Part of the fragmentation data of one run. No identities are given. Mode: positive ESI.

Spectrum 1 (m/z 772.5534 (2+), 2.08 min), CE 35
major: m/z 133.085	173.458	177.111	755.584
moderate: m/z 921.521	965.543	1009.568	1054.603	1097.630	1098.630	1130.779	1217.826	1261.863	1262.849	1306.885	1349.896	1394.935	1497.974

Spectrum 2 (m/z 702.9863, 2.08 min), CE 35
major: m/z 89.060	133.086
moderate: m/z 87.044	117.091	177.113	221.139
minor: m/z 85.101	177.047	273.969	321.296	341.343	393.051	477.525	533.621	565.265	688.679

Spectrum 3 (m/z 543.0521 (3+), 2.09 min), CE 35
major: m/z 173.460	177.111	199.124	221.137
moderate: m/z 229.650	353.217	635.382	1524.769	1562.192
minor: m/z 197.254	205.494	243.150	265.162	283.175	330.051	440.824	696.432	1345.798

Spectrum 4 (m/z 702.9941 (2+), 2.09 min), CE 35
major: m/z 133.085	173.458
moderate: m/z 155.098	173.467	177.112	221.137	242.052	295.717	341.340	425.841	514.779	601.365	658.959	694.993	705.482	744.490	872.539	1048.648

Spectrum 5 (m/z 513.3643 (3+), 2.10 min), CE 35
major: m/z 133.085	173.461	177.111	904.544
moderate: m/z 165.090	199.124	221.138	225.127	269.152	591.357	608.385	635.384	788.475	905.545
minor: m/z 353.218	547.330	679.407	887.518

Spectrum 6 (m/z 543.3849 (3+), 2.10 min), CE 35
major: m/z 173.455	173.465	177.111	199.124	221.138
moderate: m/z 155.098	168.105	239.148	243.151	270.838	283.174	309.190	341.342	385.367	414.612	540.195	723.436	767.464

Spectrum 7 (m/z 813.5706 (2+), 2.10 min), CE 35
major: m/z 173.455	173.464	177.111	815.573	816.055
moderate: m/z 199.627	221.137	807.059	816.553	816.638	1053.604	1097.625	1129.788	1141.648	1261.861	1305.886	1349.911	1393.920

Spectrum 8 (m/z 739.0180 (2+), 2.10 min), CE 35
major: m/z 133.085	173.464	177.111	1432.995
moderate: m/z 173.454	264.393	323.569	371.000	1354.247	1433.997
minor: m/z 129.633	131.070	136.143	141.792	158.705	159.884	330.541	358.104

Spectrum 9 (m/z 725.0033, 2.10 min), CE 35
major: m/z 87.044	89.060	133.086
moderate: m/z 109.144	179.026	221.138	506.089	514.432	566.946	639.462

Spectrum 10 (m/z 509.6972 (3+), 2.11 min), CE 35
major: m/z 133.085	177.111	221.138
moderate: m/z 173.463	199.125
minor: m/z 131.070	134.089	146.093	221.640	243.151	265.164	283.175	309.189	313.309	353.216	591.361	635.386	652.410

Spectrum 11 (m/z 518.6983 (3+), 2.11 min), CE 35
major: m/z 133.085	177.111	221.137
moderate: m/z 173.456	173.466	199.124	265.163	353.217
minor: m/z 131.070	155.099	175.096	229.651	309.189	385.367	591.357	635.383	740.462	916.576

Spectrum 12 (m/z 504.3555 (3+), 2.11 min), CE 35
major: m/z 133.085	173.458	221.137
moderate: m/z 160.967	169.570	170.454	173.467	177.112	181.638	199.036	294.431	396.165	710.608	1487.582
minor: m/z 128.437

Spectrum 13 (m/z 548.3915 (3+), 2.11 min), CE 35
major: m/z 173.464	177.111	221.137
moderate: m/z 155.098	175.096	178.115	199.124	199.626	221.639	222.141	243.151	243.652	283.174	309.189	341.340	342.345	591.356	592.362

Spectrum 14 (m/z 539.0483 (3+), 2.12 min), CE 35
major: m/z 134.089	177.111	199.124	221.138
moderate: m/z 173.456	173.465	178.115	199.626	221.639	222.141	243.150	251.664	265.164	309.190	313.309	327.201	357.336	397.242

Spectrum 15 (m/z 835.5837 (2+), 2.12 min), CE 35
major: m/z 177.111	837.586	838.068
moderate: m/z 147.358	173.460	221.137	829.076	829.586	838.568	1097.614	1141.650	1185.680	1217.829	1261.842	1349.906	1393.921	1481.986	1630.060

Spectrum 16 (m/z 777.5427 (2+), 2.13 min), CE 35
major: m/z 133.085	177.111	779.045
moderate: m/z 134.089	199.124	221.138	313.309	770.031	770.532	1274.896
minor: m/z 173.458	178.115	314.312	357.336	358.339	1186.845	1230.872	1362.944

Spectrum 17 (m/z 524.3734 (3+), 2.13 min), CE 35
major: m/z 133.085	177.111	221.137
moderate: m/z 134.089	173.465	199.124	199.626	207.638	265.163	309.190	635.382	702.791	1363.212	1520.019
minor: m/z 353.214	417.969	559.044	566.294

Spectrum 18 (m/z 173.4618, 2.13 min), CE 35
major: m/z 51.559	54.213	55.167	57.208	65.012	65.064	69.033	99.833	148.624

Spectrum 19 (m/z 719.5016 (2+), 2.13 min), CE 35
major: m/z 133.085	177.111	719.501
moderate: m/z 131.070	147.346	173.461	221.137	285.278	309.189	711.488	916.563	1245.861
minor: m/z 147.355	147.376	265.163	828.513	1092.676	1112.786

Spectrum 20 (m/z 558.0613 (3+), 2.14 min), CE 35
major: m/z 173.456	173.466	177.111	221.137
moderate: m/z 158.708	165.305	209.032	216.466	221.638	263.887	373.146	467.461	539.620	741.466	1449.875	1498.165	1601.211	1639.893

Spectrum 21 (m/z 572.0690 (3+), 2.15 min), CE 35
major: m/z 173.457	173.466	177.111	199.125	221.138	341.340
moderate: m/z 155.099	199.626	221.639	265.164	353.217	385.368	503.304	723.438	836.087	861.664	1342.755	1709.286

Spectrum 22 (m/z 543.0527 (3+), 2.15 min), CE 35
major: m/z 173.463
moderate: m/z 173.454	177.111	199.124	221.138	341.341	889.400
minor: m/z 204.153	208.966	250.404	263.361	266.863	273.966	280.228	342.848	358.258	397.246	479.914

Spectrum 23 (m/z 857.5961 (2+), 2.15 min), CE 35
major: m/z 177.111	859.599	860.086	860.516
moderate: m/z 147.357	173.461	221.138	341.340	843.492	843.633	851.089	851.582	860.662	1185.675	1288.898	1305.874	1437.967	1674.078

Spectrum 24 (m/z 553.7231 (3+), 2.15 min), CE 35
major: m/z 173.459	177.111	221.137
moderate: m/z 177.613	178.115	199.124	199.626	221.639	222.140	243.151	265.163	283.174	309.190	313.309	314.313	353.216	357.335	823.072

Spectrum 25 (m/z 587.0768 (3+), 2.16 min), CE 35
major: m/z 173.461	177.111	221.137
moderate: m/z 199.125	341.342	901.982	1392.506
minor: m/z 143.576	146.669	161.117	163.496	205.233	220.886	308.730

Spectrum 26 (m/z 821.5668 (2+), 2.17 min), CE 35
major: m/z 173.457	173.467	177.111
moderate: m/z 221.137	313.308	813.559
minor: m/z 237.963	316.664

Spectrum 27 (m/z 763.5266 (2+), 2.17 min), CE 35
major: m/z 133.085	173.460
moderate: m/z 177.111	763.518	1041.029
minor: m/z 150.361	156.205	161.446	175.000	200.189	221.137	243.149	293.159	309.190	516.834	611.588	979.375	1315.088

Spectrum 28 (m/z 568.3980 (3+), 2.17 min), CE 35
major: m/z 173.460	177.111	221.137
moderate: m/z 175.096	178.115	199.124	199.626	221.639	222.141	243.150	243.652	265.163	283.174	309.190	313.309	314.312	353.217	357.335

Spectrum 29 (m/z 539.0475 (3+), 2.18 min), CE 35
major: m/z 173.462	177.111	221.138	327.200
moderate: m/z 134.089	177.613	178.114	199.124	199.626	221.639	222.141	243.151	265.163	283.174	313.309	353.217	613.880	735.027

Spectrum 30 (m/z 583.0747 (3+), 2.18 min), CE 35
major: m/z 177.111	221.137
moderate: m/z 155.099	173.457	178.115	199.125	199.626	221.639	222.141	243.151	265.164	309.189	313.309	314.313	353.217	357.336
minor: m/z 283.174	921.689

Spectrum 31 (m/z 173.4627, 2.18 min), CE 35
major: m/z 51.067	56.905	100.075	168.927

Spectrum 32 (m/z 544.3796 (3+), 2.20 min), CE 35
major: m/z 142.904	147.336	147.347	147.355	147.365	147.374	147.383	163.111	173.464	177.112	182.048	190.036	221.137	276.728	696.445	712.867	899.208	1474.255

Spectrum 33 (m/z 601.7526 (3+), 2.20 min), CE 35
major: m/z 173.461	177.111	221.137
moderate: m/z 199.125	229.651	353.216	592.924	593.427	964.705
minor: m/z 229.234	239.148	283.174	293.584	341.340	635.387	845.611	916.012	1071.252

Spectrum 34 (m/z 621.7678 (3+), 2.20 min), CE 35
major: m/z 173.456	173.466	177.111	221.137
moderate: m/z 178.115	199.124	243.150	265.163	283.174	309.190	353.216	614.936	623.448	652.408	740.459	767.457	784.488	828.511

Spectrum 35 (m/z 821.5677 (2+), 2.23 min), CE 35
major: m/z 147.348	147.357	147.367	177.111	221.138	813.554	814.055
moderate: m/z 147.376	173.458	199.124	265.165	357.336	544.975	1229.854	1253.698	1318.908	1359.696	1603.466

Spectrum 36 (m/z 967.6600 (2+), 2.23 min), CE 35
major: m/z 967.659
moderate: m/z 173.461	177.111
minor: m/z 199.124	221.138	265.163	341.340	353.217	385.367	392.356	959.146	959.651	1180.718	1344.955	1400.849	1565.079	1759.294	1873.120

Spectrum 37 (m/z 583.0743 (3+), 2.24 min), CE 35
major: m/z 173.463	177.111	199.124	221.138	243.150	353.216
moderate: m/z 155.099	229.651	251.664	265.163	309.190	313.309	357.335	397.242	723.437	784.485	828.510	920.681

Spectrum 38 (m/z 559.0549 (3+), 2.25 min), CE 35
major: m/z 173.464
moderate: m/z 173.455	177.111	178.834	199.124	221.138	243.152	265.164	285.825	339.198	376.205	491.689	505.178	522.917	523.062	577.382	843.922	1578.095

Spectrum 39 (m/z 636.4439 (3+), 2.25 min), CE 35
major: m/z 177.111	221.137
moderate: m/z 173.462	178.114	199.124	199.626	229.651	243.150	251.663	265.163	341.341	385.367	628.951	629.454	637.966	872.535	1037.770	1081.787

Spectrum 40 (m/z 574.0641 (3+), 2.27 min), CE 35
major: m/z 147.346	147.354	147.363	147.372	147.381	173.460	177.111	303.946	1182.219	1486.225	1647.113
moderate: m/z 141.789	186.209	229.836

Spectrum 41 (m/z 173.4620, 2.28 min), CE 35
major: m/z 55.054	66.990	69.981	88.890	125.108

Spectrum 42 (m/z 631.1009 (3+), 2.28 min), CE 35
major: m/z 173.457	173.467
moderate: m/z 177.111	221.138	1344.443
minor: m/z 150.854	181.437	197.912	210.628	231.878	235.767	261.920	269.078	542.259	948.211

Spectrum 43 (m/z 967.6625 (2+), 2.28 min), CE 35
major: m/z 969.164	969.662
moderate: m/z 177.111	221.138	960.645	1879.219
minor: m/z 161.117	170.728	173.458	173.465	216.633	226.738	287.289	341.339	629.454	735.221	1880.208	1915.266

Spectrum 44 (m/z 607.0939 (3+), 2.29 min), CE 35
major: m/z 173.459	177.111	221.137
moderate: m/z 229.651	243.150	341.340	385.366	543.433	591.357	648.983	679.409	723.435	740.465	792.061	916.569	1080.774	1263.814	1755.293

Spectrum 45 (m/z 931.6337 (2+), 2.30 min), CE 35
major: m/z 173.461	177.111	221.137	313.309	923.618	931.630
moderate: m/z 175.096	199.124	243.150	251.663	265.163	309.189	341.775	353.216	357.335	1268.774	1361.944	1450.003

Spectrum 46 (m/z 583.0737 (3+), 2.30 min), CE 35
major: m/z 173.462
moderate: m/z 177.111	371.227
minor: m/z 144.252	149.319	223.152	268.969	287.615	481.708	518.234	554.080	772.625	855.986	909.933

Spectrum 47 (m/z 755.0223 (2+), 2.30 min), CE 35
major: m/z 133.085	147.359	147.368	177.111	221.137	755.022
moderate: m/z 147.341	147.349	173.458	173.466	175.096	341.342	376.282	467.282	484.779	761.924	1063.614	1161.190

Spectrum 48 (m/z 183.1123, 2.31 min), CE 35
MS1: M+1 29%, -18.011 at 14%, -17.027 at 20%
major: m/z 97.075	98.059	139.086
minor: m/z 54.895	56.049	65.992	68.049	70.065	72.080	82.065	113.963	114.091	131.974	164.929	165.101	176.941	183.112

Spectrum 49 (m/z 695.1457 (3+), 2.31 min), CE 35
major: m/z 173.457	173.466	177.111	221.138	679.409	696.982
moderate: m/z 178.115	199.124	251.663	268.899	325.176	388.895	535.542	576.054	956.020	1087.604	1193.720	1332.899

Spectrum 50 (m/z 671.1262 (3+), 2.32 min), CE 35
major: m/z 177.111	221.137
moderate: m/z 173.457	173.465	178.114	199.125	229.650	243.151	265.163	283.174	309.190	313.310	341.777	458.253	665.785	799.551	909.617	1754.906

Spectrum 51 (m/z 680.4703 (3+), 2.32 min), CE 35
major: m/z 177.111	221.137
moderate: m/z 175.096	199.124	229.651	243.151	251.663	265.164	309.190	341.340	353.216	377.805	385.368	496.268	664.455	672.980	828.511	872.536

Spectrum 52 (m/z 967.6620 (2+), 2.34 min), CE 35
major: m/z 173.459	177.111	221.137	959.648	967.660
moderate: m/z 161.116	175.096	199.124	229.650	309.190	341.340	353.216	385.367	959.143	960.152	1312.795	1389.979	1565.076

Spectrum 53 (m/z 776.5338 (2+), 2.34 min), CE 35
major: m/z 173.461	776.535
moderate: m/z 133.085	251.806	724.515	782.985	814.657	1306.504
minor: m/z 142.198	166.805	177.111	228.365	262.195	381.086	462.035	475.090	482.720	720.767

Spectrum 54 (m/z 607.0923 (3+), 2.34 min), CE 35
major: m/z 173.459	173.468	177.111	221.137	591.358
moderate: m/z 152.048	157.950	169.734	179.741	199.124	245.990	275.182	353.216	385.369	547.331	579.605	635.381	1338.794

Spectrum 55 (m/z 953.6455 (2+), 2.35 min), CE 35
major: m/z 173.460	955.148
moderate: m/z 177.112	221.137
minor: m/z 175.095	186.490	197.400	199.125	266.556	280.295	451.014	453.834	955.655	1149.240	1211.749	1273.884	1668.158	1803.936

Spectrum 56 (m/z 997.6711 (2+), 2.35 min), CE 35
major: m/z 173.460	997.679
moderate: m/z 177.111	265.164	1670.118
minor: m/z 161.116	168.107	221.138	243.151	256.926	313.308	370.167	429.091	534.243	989.657	1205.090	1309.544	1953.841

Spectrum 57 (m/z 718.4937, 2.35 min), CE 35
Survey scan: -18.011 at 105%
major: m/z 89.060	103.039	133.086	353.975	392.011	562.864	674.465

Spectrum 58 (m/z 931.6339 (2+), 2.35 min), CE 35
major: m/z 177.111	931.631
moderate: m/z 173.462	221.137	313.309	923.117
minor: m/z 175.096	199.124	353.216	357.335	397.241	923.624	1268.779	1312.792	1404.980	1448.997	1581.067	1669.122

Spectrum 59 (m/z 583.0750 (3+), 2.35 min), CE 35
major: m/z 173.462
moderate: m/z 177.111	243.151	538.539	1126.792	1610.877
minor: m/z 145.179	149.468	161.161	193.954	195.121	199.124	228.808	430.343	504.103	603.452	622.017

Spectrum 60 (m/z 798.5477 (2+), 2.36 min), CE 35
major: m/z 133.085	173.460	177.112	329.509	346.359	350.818	386.937	644.657	798.545	826.932	1112.427	1275.090	1342.821	1444.181
moderate: m/z 139.071	175.352

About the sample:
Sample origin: Homo sapiens
Mass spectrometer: Obitrap ID-X Tribrid
Clinical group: deceased body donor
Method: HILIC, positive ESI, metabolomics
Decomposition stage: Skeletonised
Time: 834 days post-mortem
Material: tibial bone
Data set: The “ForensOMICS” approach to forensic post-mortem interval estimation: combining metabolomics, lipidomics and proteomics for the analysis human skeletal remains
